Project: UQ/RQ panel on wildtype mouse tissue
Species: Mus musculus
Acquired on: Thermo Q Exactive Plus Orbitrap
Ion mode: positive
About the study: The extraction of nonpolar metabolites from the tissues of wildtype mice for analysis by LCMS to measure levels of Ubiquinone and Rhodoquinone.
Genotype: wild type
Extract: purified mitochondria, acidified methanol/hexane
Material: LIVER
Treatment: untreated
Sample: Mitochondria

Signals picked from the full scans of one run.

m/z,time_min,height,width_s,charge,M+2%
792.981,9.74,3.4e6,3,2,-
820.442,9.74,2.8e6,4,-,-
859.433,9.74,1.3e6,4,1,29
802.472,9.74,4.8e5,5,1,-
764.233,9.74,4.1e5,8,-,-
849.460,9.74,3.8e5,3,-,-
825.452,9.74,2.7e5,3,-,-
819.936,9.74,2.5e5,2,-,-
849.952,9.74,2.4e5,3,2,-
951.402,9.74,1.8e5,1,-,-
791.015,9.74,1.5e5,3,-,-
900.920,9.74,1.5e5,1,-,-
844.441,9.74,1.5e5,3,1,-
877.936,9.74,1.4e5,2,-,-
886.916,9.74,1.3e5,1,2,-
790.018,9.74,1.0e5,1,-,-
882.938,9.74,1.0e5,1,-,-
987.362,9.74,9.7e4,2,-,-
780.568,9.74,9.4e4,1,-,-
816.017,9.74,9.4e4,1,-,-
881.949,9.74,9.0e4,2,-,-
714.507,9.74,9.8e5,7,1,13
847.455,9.74,4.6e5,4,-,-
811.950,9.74,3.5e5,2,1,-
852.942,9.74,3.2e5,2,1,-
762.500,9.74,2.5e5,1,-,-
921.371,9.74,2.0e5,2,-,-
764.896,9.74,1.7e5,8,-,-
842.452,9.74,1.7e5,3,2,-
872.444,9.74,1.4e5,1,2,-
877.458,9.74,1.4e5,1,-,-
847.962,9.74,1.3e5,1,-,-
929.403,9.74,1.3e5,3,-,-
952.420,9.74,1.2e5,1,-,-
924.386,9.74,1.2e5,1,-,-
870.439,9.74,1.2e5,4,-,-
928.425,9.74,1.1e5,1,-,-
919.913,9.74,1.1e5,2,-,-
899.919,9.74,1.0e5,2,-,-
929.935,9.74,9.2e4,1,-,-
839.427,9.74,6.5e5,3,2,-
805.488,9.74,2.6e5,5,-,-
781.467,9.74,1.5e5,1,-,-
722.514,9.74,1.4e5,7,1,-
824.950,9.74,1.4e5,2,1,-
900.436,9.74,1.2e5,1,-,-
829.938,9.74,1.2e5,3,2,-
944.472,9.74,1.2e5,1,1,-
746.563,9.74,1.0e5,8,-,-
816.542,9.74,1.0e5,2,-,-
764.979,9.74,1.0e5,7,-,-
869.951,9.74,9.9e4,2,-,-
809.451,9.74,9.4e4,1,-,-
933.424,9.74,9.4e4,2,2,-
801.487,9.74,9.1e4,1,-,-
805.989,9.74,7.6e5,3,1,-
783.479,9.74,7.3e5,3,-,-
764.814,9.74,4.6e5,7,1,-
744.556,9.74,4.0e5,8,-,-
840.929,9.74,4.0e5,3,1,-
764.294,9.74,3.7e5,6,-,-
865.456,9.74,2.8e5,5,1,-
850.963,9.74,1.8e5,2,-,-
826.440,9.74,1.8e5,4,-,-
854.962,9.74,1.4e5,2,-,-
831.439,9.74,1.2e5,3,-,-
857.925,9.74,1.1e5,1,-,-
941.386,9.74,9.8e4,2,-,-
894.916,9.74,9.0e4,1,-,-
764.523,9.75,6.7e7,8,1,13
857.417,9.75,1.4e6,4,1,-
783.996,9.75,8.2e5,3,1,10
838.931,9.75,3.9e5,3,-,-
846.458,9.75,3.8e5,3,-,-
884.435,9.75,3.5e5,2,-,-
885.439,9.75,3.3e5,3,1,24
853.441,9.75,2.9e5,3,2,-
852.438,9.75,2.8e5,3,-,-
734.570,9.75,2.6e5,9,-,-
838.420,9.75,2.1e5,3,-,-
862.457,9.75,2.0e5,3,2,-
851.452,9.75,1.8e5,3,-,-
811.462,9.75,1.7e5,2,-,-
837.938,9.75,1.7e5,2,-,-
851.939,9.75,1.6e5,2,-,-
870.928,9.75,1.2e5,2,2,-
830.950,9.75,1.2e5,2,-,-
789.010,9.75,1.1e5,4,-,-
892.447,9.75,1.0e5,1,-,-
829.459,9.75,9.5e4,2,-,-
848.459,9.75,4.7e5,4,-,-
883.433,9.75,2.9e5,3,-,-
796.487,9.75,2.5e5,3,-,-
882.447,9.75,1.5e5,2,-,-
881.455,9.75,1.5e5,2,-,-
950.293,9.75,1.3e5,1,-,-
880.465,9.75,1.2e5,1,-,-
845.456,9.75,9.9e4,1,-,-
879.951,9.75,9.8e4,2,-,-
785.593,9.75,4.1e5,10,-,-
